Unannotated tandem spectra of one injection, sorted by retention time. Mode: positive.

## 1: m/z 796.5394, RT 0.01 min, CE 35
strong (>30%): 796.5409 759.4473 629.9161 252.9459
medium (5-30%): 566.5957 556.3234 543.4445 485.8091 429.4620 364.9628 304.2249 283.9489 185.1497 169.9737 160.9852 134.9617 127.0092 108.1377

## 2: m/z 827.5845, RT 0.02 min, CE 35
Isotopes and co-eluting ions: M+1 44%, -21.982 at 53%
strong (>30%): 640.9657 313.6662 275.2044 264.9305 201.9521 192.8566 185.1418 161.0202 135.1383 96.1176 94.0395 93.1138 89.0592

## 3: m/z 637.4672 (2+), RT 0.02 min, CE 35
strong (>30%): 173.4623
medium (5-30%): 629.8707 612.5615 419.9942 403.4638 314.4784 255.3133 215.2725 198.4510 187.8210 174.4646 168.0238 152.0682 144.0706 139.3046 128.1095 126.5159

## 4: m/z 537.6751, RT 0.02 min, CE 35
strong (>30%): 466.4012 459.0591 375.1447 245.8778 187.2017 133.0856 89.0595

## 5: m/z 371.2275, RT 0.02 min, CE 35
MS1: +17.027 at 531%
strong (>30%): 347.4291 293.9524 285.3299 164.9196 147.0649 129.0543 90.0532 73.0638 71.0769 61.0679

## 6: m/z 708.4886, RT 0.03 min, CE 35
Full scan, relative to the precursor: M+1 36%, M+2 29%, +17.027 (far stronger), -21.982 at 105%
strong (>30%): 708.4968 663.4578 607.3954 551.3313 495.2692
medium (5-30%): 691.4636 500.9438 439.2051 383.1426 378.1350 200.2583 148.9351 133.0863 104.0947 89.0600

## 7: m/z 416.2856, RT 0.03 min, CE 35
strong (>30%): 342.2268 331.8934 325.1303 298.6892 193.2491 133.0855 89.0592 77.9146

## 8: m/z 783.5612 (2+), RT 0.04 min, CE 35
strong (>30%): 173.4668 173.4571
medium (5-30%): 1522.0526 991.6027 635.3960 449.7882 410.8405 397.7971 269.5883 252.5812 241.9876 226.4829 152.7274 140.1626 136.8510

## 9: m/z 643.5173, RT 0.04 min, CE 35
strong (>30%): 643.5201 545.8257 529.8160 185.9151 177.1117 133.0858 89.0594
medium (5-30%): 264.2929

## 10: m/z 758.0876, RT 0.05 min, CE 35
strong (>30%): 374.7639 316.0402 304.7385 280.8480 275.7580 264.1215 250.9061 190.9876 190.0478 119.1432 119.0813 113.9562

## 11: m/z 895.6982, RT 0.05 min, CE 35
strong (>30%): 550.9773 523.6156 457.4565 153.8315 151.8576 95.1332 94.9425

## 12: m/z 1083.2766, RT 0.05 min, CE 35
strong (>30%): 524.0626 206.2006 183.1365 143.8520

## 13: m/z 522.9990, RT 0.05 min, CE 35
strong (>30%): 507.7883 504.8610 383.8240 323.0511 265.0869 144.1728 133.0855 101.8650 89.0592

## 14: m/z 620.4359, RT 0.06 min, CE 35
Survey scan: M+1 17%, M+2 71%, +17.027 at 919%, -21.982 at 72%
strong (>30%): 620.4392 603.4114 133.0853 89.0593
medium (5-30%): 473.0133 432.1931 413.7483 277.2163 233.1897 204.0492 163.1118

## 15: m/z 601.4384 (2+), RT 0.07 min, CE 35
strong (>30%): 173.4587 147.3595 133.0854
medium (5-30%): 896.8832 808.3785 417.2585 368.0897 255.1603 247.7199 177.1116 176.7844 148.6392 147.4507 147.4151 147.3784 147.3691 147.3489 147.3398

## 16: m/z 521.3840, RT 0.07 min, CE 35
strong (>30%): 509.2192 502.5259 421.2585 288.0683 206.1369 153.1693 139.0631 133.0857 89.0593 86.0539 74.0376

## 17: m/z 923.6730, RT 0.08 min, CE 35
strong (>30%): 923.6799 824.9295 668.3398 448.0723 412.8830 242.8428 203.2024 177.1116 139.1738 133.0856 98.8800
medium (5-30%): 101.9390

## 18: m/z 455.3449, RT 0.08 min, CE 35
strong (>30%): 317.7249 175.9827 164.9198 141.9236 89.0595 86.8844

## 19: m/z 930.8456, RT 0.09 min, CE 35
strong (>30%): 173.4592
medium (5-30%): 821.7614 778.7863 292.4934 182.7607 153.6466 151.3301 142.3501 133.4309 126.8331 125.3528 122.4009
weak (<5%): 102.4627 98.5657

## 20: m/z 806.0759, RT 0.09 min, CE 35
strong (>30%): 539.3771 469.5735 444.6588 427.3362 276.2268 195.7933 193.0443 189.9956 177.1107 133.0859 112.8528 90.0627 89.0594

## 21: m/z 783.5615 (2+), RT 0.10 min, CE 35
strong (>30%): 173.4590
medium (5-30%): 1362.4524 911.0635 286.2793 233.3196 203.0629 188.5625 154.3284 147.0179 136.9139 135.4184 133.3373

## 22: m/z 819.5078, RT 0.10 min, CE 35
strong (>30%): 547.0533 542.6522 362.9157 187.8225 178.9731 173.1070 166.0530 133.0857 96.9301 89.0594

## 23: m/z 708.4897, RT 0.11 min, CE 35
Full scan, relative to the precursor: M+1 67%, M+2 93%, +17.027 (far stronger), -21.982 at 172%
strong (>30%): 708.4982 663.4575 607.3958 551.3313 495.2688
medium (5-30%): 531.3834 439.2068 391.2195 391.1695 383.1423 368.2820 309.8555 277.2173 233.1897 216.7599 174.1665 168.0263 89.0599

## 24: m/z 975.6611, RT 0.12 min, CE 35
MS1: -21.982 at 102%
strong (>30%): 607.9088 251.7640 216.1356 167.9563 133.0855 127.0330 126.0327 111.8778

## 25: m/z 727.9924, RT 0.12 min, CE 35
strong (>30%): 433.9150 148.1546 100.9680 89.0599

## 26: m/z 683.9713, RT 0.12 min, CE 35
strong (>30%): 492.4801 463.2155 357.6771 354.4237 248.1073 246.8641 210.1836 188.2354 90.1110 89.0596

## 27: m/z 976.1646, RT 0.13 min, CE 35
strong (>30%): 613.1973 293.1829 281.6956 266.8670 262.0688 254.0739 177.1565 158.8564 109.0782

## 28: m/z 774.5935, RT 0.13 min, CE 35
strong (>30%): 774.5960 591.9639 473.9424 435.5235 364.9819 221.1118 177.1116 133.0857 102.9711 89.0592

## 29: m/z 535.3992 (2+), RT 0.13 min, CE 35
strong (>30%): 173.4598 133.0855
medium (5-30%): 911.5202 587.5339 427.2266 401.3220 351.9164 314.3137 251.8411 221.6398 221.1380 212.6871 177.1118 169.5927 142.7539 132.4865 127.6302 122.8693

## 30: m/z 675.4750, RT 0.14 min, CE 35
strong (>30%): 598.6322 465.9960 261.3221 258.2115 182.8656 173.0786 163.9838 133.0858 89.0594

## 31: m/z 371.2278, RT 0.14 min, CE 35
strong (>30%): 283.0461 133.0853 129.0541 101.0594

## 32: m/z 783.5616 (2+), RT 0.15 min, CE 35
strong (>30%): 173.4598
medium (5-30%): 301.6884 173.8046 168.3819 142.1277 133.9927

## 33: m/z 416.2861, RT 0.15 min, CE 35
strong (>30%): 238.9376 156.8065 131.8337 122.9652 89.8950 86.9368 78.9990

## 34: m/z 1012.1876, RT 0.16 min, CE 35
strong (>30%): 836.9756 414.6999 378.0225 370.8865 293.8102 200.8179 196.1324 161.1174 156.9792 135.9900 110.0937 110.0306

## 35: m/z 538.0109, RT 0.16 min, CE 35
strong (>30%): 416.2044 396.2566 388.3006 304.8073 198.0303 133.0857 105.9746 103.0738 89.0594

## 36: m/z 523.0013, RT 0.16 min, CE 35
strong (>30%): 496.9936 476.2198 154.9145 133.0857 89.0594 81.9937

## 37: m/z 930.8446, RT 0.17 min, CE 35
strong (>30%): 913.7446 849.0176 689.0983 622.7329 303.3388 290.1666 180.7826 168.0435 120.8674 111.9289

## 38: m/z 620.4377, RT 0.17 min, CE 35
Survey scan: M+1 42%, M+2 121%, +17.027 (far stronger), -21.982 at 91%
strong (>30%): 620.4404 603.4100 89.0594
medium (5-30%): 510.8680 491.2859 482.6890 326.2496 277.2158 233.1893 223.2290 189.7889 177.1112 133.0858

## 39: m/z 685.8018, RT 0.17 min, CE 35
strong (>30%): 336.1729 287.7146 177.1117 160.0532 147.0143 133.0854 106.8513 89.0594 86.0762

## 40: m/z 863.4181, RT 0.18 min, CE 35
strong (>30%): 816.4120 472.4015 236.2733 234.7560 233.9222 195.8505 193.9139 153.1049 142.1533 95.0801

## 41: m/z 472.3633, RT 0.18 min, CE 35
strong (>30%): 384.3213 361.0390 314.7499 198.9025 180.8473 180.0900 180.0300 174.8064 173.9442 147.9031 89.0594

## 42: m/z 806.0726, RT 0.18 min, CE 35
strong (>30%): 492.9281 450.3426 425.2752 365.8262 335.0349 315.3602 287.7944 261.1775 159.9019 133.0856 89.0594
medium (5-30%): 90.9272

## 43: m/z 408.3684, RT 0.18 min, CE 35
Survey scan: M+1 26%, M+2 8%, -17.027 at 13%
strong (>30%): 345.1262 276.0399 274.9276 242.2192 195.1223 191.0910 189.1239 163.9977 136.1644 133.0855 89.0594

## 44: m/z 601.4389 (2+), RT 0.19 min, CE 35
strong (>30%): 173.4622 133.0856
medium (5-30%): 603.3636 585.4428 430.4470 416.2577 400.9395 312.2452 274.7566 257.4667 177.1119 169.4482 167.7777 164.8104 163.6935 144.4676 136.0857 129.1609

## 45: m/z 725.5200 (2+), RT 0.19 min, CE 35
strong (>30%): 173.4635 133.0855
medium (5-30%): 1249.5664 520.3762 513.4814 376.1908 337.0642 330.8739 294.8431 177.1118 173.4541 147.1954 136.9511 136.6768 134.8283

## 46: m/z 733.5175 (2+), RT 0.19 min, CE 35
strong (>30%): 173.4662 173.4565 133.0854
medium (5-30%): 1362.0315 1325.0571 1178.4017 1161.9061 726.0083 371.6181 339.6040 298.1840 283.3077 221.1383 218.5478 212.4827 200.6281 199.1246 134.0884

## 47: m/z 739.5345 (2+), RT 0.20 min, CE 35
strong (>30%): 173.4585
medium (5-30%): 981.0786 350.5985 250.6721 207.4122 151.7275 140.0071 132.1624 128.1740

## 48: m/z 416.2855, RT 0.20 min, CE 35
strong (>30%): 397.0285 371.2286 271.0759 263.1382 256.2693 244.7735 133.0857 111.9373 108.0754 89.0593 78.9371 67.0364

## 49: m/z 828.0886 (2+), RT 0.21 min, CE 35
strong (>30%): 173.4650 173.4555
medium (5-30%): 1530.5056 1189.2366 1181.2621 1116.0580 1006.7388 728.4614 665.7144 357.9504 343.1444 341.6055 339.6279 222.4699 207.3438 202.6378 192.9155 139.4691

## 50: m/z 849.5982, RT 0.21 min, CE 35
strong (>30%): 705.3624 665.4727 647.2130 522.3774 492.2178 422.0577 417.4012 195.1584 180.9228 139.9816 100.1016 89.0594

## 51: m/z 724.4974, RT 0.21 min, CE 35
strong (>30%): 509.0255 423.2695 256.2691 247.1952 133.0862 117.9874 89.0601 82.1006

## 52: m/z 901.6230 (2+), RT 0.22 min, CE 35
strong (>30%): 603.5319 173.4605 147.3592
medium (5-30%): 1683.0037 1677.6053 1653.3708 1616.8501 1128.9711 885.8033 657.2812 636.0403 560.1248 496.8663 422.8220 147.3783 147.3689 147.3494 147.3393

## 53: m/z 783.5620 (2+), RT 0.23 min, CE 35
strong (>30%): 173.4608
medium (5-30%): 1522.0575 894.9971 671.1181 646.6463 521.7895 390.0094 301.6946 251.8178 177.1129 164.1872 143.7012 136.6117 136.1014

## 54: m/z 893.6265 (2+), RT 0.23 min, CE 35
strong (>30%): 173.4606
medium (5-30%): 1316.1869 811.5372 809.9282 537.7317 440.3725 341.0713 302.9083 273.4729 241.1949 170.4969

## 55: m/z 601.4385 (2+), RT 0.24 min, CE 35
strong (>30%): 173.4581 133.0855
medium (5-30%): 1081.4894 959.0457 799.2089 742.3590 608.0781 585.4522 416.2592 351.1554 269.9346 255.9726 252.7189 225.7916 177.1119 173.4675 159.6667 143.7257

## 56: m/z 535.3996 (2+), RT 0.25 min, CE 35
strong (>30%): 173.4585
medium (5-30%): 844.0159 603.2047 537.3445 518.5333 414.0208 281.7795 253.1771 234.2463 223.1421 213.9575 211.0353 191.1188 177.1118 133.0854 126.4408 116.3070 108.8843

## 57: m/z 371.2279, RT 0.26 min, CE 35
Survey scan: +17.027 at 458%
strong (>30%): 184.0457 148.9517 147.0648 129.0546 101.0593 97.8626 75.0519 62.9504

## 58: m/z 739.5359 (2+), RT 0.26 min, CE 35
strong (>30%): 1192.2869 173.4664 173.4570 147.3648 147.3550
medium (5-30%): 1433.9996 1223.6294 1200.2980 909.9259 767.1580 721.2903 662.0185 394.0377 338.5151 225.1817 147.3741 147.3444 147.3350

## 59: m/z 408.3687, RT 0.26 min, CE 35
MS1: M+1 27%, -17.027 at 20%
strong (>30%): 376.0098 195.1223 148.0719 89.0595

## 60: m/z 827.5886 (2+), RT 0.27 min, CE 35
strong (>30%): 173.4612
medium (5-30%): 1557.3711 1543.3220 999.3156 909.5472 394.8512 215.8639 168.9036 142.0763

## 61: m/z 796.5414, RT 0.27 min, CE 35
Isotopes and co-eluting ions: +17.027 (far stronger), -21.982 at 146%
strong (>30%): 796.5431
medium (5-30%): 629.5331 453.6533 447.9133 216.9469 108.1214 103.0675 101.1192 98.0784 93.9919 91.1279 89.0595

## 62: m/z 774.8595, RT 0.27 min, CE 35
strong (>30%): 233.9011 177.1118 164.9671 133.0857 89.0594
medium (5-30%): 88.8974

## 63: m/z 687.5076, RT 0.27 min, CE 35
strong (>30%): 590.0346 535.3777 221.2786 140.9692 133.0854 94.0325 89.0594

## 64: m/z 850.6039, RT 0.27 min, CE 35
strong (>30%): 653.0522 397.3772 258.0862 238.1253 207.9314 197.0704 183.1533 133.0852 105.1120 103.9307 96.0721 89.0595 89.0077

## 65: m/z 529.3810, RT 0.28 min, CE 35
strong (>30%): 407.6766 376.1421 263.8533 235.2190 203.8275 161.0861 133.0858 89.0595 83.9436 71.0092

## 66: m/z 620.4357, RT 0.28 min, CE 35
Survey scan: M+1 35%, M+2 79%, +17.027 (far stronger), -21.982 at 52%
strong (>30%): 620.4389 603.4089
medium (5-30%): 521.3283 462.0043 423.3618 370.2462 367.3397 366.3438 277.2164 233.1895 184.8027 133.0857 123.1163 118.0840 89.0595 76.9245

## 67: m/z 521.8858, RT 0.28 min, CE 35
strong (>30%): 454.8536 310.1000 164.9203 133.0854 89.0593 87.0169

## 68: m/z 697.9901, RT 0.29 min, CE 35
strong (>30%): 534.6270 210.0943 177.1116 164.9201 160.8828 133.0860 130.0972 89.0597

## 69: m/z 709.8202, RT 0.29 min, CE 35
strong (>30%): 664.4622 608.3933 604.8891 583.4142 505.7382 496.2738 468.2378 308.6924 177.1122 133.0863 89.0601
medium (5-30%): 689.1914 483.9456 458.7691 408.0204 370.8726 352.7430 111.0073

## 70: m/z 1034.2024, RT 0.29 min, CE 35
strong (>30%): 992.6422 633.5063 625.7914 603.5737 445.9960 307.8964 301.2602 198.1532 186.7904 171.0372 142.8916 136.0893 125.1247 101.9038

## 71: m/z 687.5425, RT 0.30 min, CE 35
strong (>30%): 687.5417 547.6141 379.0454 146.0902 143.1712 133.0858 113.9804 107.9255 89.0595 82.0601

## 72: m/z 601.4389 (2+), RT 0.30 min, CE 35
strong (>30%): 173.4592 133.0855
medium (5-30%): 1050.3070 606.8920 408.0704 308.6267 283.8241 264.0159 256.7324 256.7113 244.9464 235.3341 199.2850 199.1243 177.1115 173.7362 161.0908 149.5044

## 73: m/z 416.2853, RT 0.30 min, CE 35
strong (>30%): 371.2273 286.0061 275.0700 215.9052 164.9203 134.8726 124.9634 107.1016 67.0002

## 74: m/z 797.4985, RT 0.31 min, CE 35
strong (>30%): 742.9981 674.6812 642.9564 490.2071 152.1959 143.8426 99.9659 89.0595 86.9185

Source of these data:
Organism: Homo sapiens
Instrument: Obitrap ID-X Tribrid
Study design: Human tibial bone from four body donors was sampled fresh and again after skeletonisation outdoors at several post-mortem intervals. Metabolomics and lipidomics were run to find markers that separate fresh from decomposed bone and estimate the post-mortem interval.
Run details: time: 219 days post-mortem; clinical group: deceased body donor; decomposition stage: Skeletonised; method: reversed-phase C18, positive ESI, lipidomics; material: tibial bone
Project: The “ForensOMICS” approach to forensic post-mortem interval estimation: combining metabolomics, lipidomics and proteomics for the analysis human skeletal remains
